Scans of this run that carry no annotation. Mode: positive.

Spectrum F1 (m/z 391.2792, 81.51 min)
```text
	71.0937 (70)
	113.0834 (264)
	148.9717 (794)
	166.9744 (170)
	261.0466 (238)
	279.1142 (1000)
	373.1779 (65)
```

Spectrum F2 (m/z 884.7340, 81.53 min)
```text
	183.9886 (1000)
	799.7682 (96)
	824.5750 (100)
	826.7219 (48)
	828.2328 (55)
	842.7445 (48)
	866.6671 (233)
	867.6007 (85)
```

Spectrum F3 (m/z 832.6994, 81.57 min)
```text
	183.9825 (1000)
	185.0333 (94)
	354.9918 (61)
	772.6793 (51)
	788.1874 (46)
	814.6862 (127)
```

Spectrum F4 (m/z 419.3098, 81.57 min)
```text
	95.0840 (66)
	109.0636 (44)
	109.0999 (103)
	117.0692 (97)
	123.0787 (58)
	135.0786 (275)
	137.1298 (58)
	149.0212 (1000)
	205.9640 (77)
	207.9647 (119)
	222.9769 (57)
	275.9698 (90)
	294.9416 (42)
	318.9586 (69)
	320.7356 (41)
	339.9691 (49)
	360.8330 (530)
	361.1705 (109)
```

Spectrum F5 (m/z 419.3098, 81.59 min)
```text
	127.0687 (552)
	149.1573 (91)
	261.1605 (44)
	275.1059 (1000)
	293.1224 (377)
	359.2117 (165)
	361.2426 (83)
	377.3650 (64)
	383.4400 (42)
	401.3235 (254)
	402.3140 (182)
```

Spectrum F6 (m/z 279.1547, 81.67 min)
```text
	95.0843 (323)
	107.0840 (152)
	109.0997 (200)
	121.0995 (181)
	123.1153 (192)
	135.1151 (146)
	149.0213 (1000)
	182.9887 (121)
	201.0438 (196)
	205.9702 (241)
	206.9709 (198)
	207.9725 (214)
	218.9042 (167)
	219.0370 (508)
	222.9728 (184)
	236.9989 (168)
	261.1598 (146)
	261.2161 (224)
```

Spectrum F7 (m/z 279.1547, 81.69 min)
```text
	103.0329 (100)
	123.0911 (80)
	149.0483 (165)
	167.1815 (235)
	182.1201 (52)
	204.9660 (640)
	218.1775 (55)
	219.0630 (281)
	220.0905 (68)
	223.1045 (106)
	233.0959 (183)
	233.9948 (57)
	237.0227 (66)
	241.2016 (105)
	243.1620 (68)
	251.1255 (81)
	261.2014 (1000)
	262.2913 (138)
```

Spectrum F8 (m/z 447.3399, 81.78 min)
```text
	99.1249 (120)
	141.0864 (611)
	148.9912 (44)
	289.0782 (1000)
	307.1563 (317)
	387.2757 (104)
	389.1199 (98)
	404.9714 (83)
	429.3621 (171)
	430.3703 (51)
```

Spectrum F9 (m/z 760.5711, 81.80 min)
```text
	184.0006 (1000)
	547.4352 (72)
	700.4502 (54)
	701.9266 (54)
	702.8976 (45)
	742.6813 (118)
	743.6167 (66)
```

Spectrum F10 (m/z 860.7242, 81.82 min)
```text
	184.0002 (1000)
	185.1181 (203)
	186.0720 (168)
	351.2151 (70)
	527.2373 (64)
	556.5148 (63)
	575.4412 (68)
	589.8524 (118)
	602.3711 (90)
	633.1029 (60)
	800.8933 (71)
	801.9669 (201)
	815.9309 (72)
	824.1603 (84)
	825.6041 (59)
	842.5853 (333)
	843.3423 (160)
	844.0062 (170)
```

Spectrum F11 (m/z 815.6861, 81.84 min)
```text
	184.0171 (542)
	256.1201 (61)
	545.7344 (61)
	559.5727 (61)
	573.4713 (110)
	587.5664 (65)
	599.3599 (48)
	669.5159 (47)
	727.8794 (48)
	730.8492 (51)
	741.5000 (82)
	756.9374 (125)
	757.6831 (103)
	779.0612 (50)
	780.3163 (54)
	797.6743 (414)
	798.4734 (173)
	815.6904 (1000)
```

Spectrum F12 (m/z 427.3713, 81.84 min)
```text
	95.0843 (48)
	101.0582 (594)
	111.0424 (1000)
	129.0527 (502)
	147.0630 (48)
	185.1143 (73)
	207.9655 (56)
	295.1466 (40)
	300.9517 (47)
	312.9176 (63)
```

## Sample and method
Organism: Homo sapiens
Acquired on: LTQ Orbitrap Velos
Study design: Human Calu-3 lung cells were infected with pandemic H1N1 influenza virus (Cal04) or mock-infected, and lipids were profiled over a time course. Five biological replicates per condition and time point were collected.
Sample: treatment: mock infection; strain: Calu-3; extract: MPLEx chloroform/methanol, organic phase (lipids); time: 0 h; material: cultured lung cells, lipid extract; method: lipidomics LC-MS/MS, positive mode, C18 column, LTQ Orbitrap Velos
Study: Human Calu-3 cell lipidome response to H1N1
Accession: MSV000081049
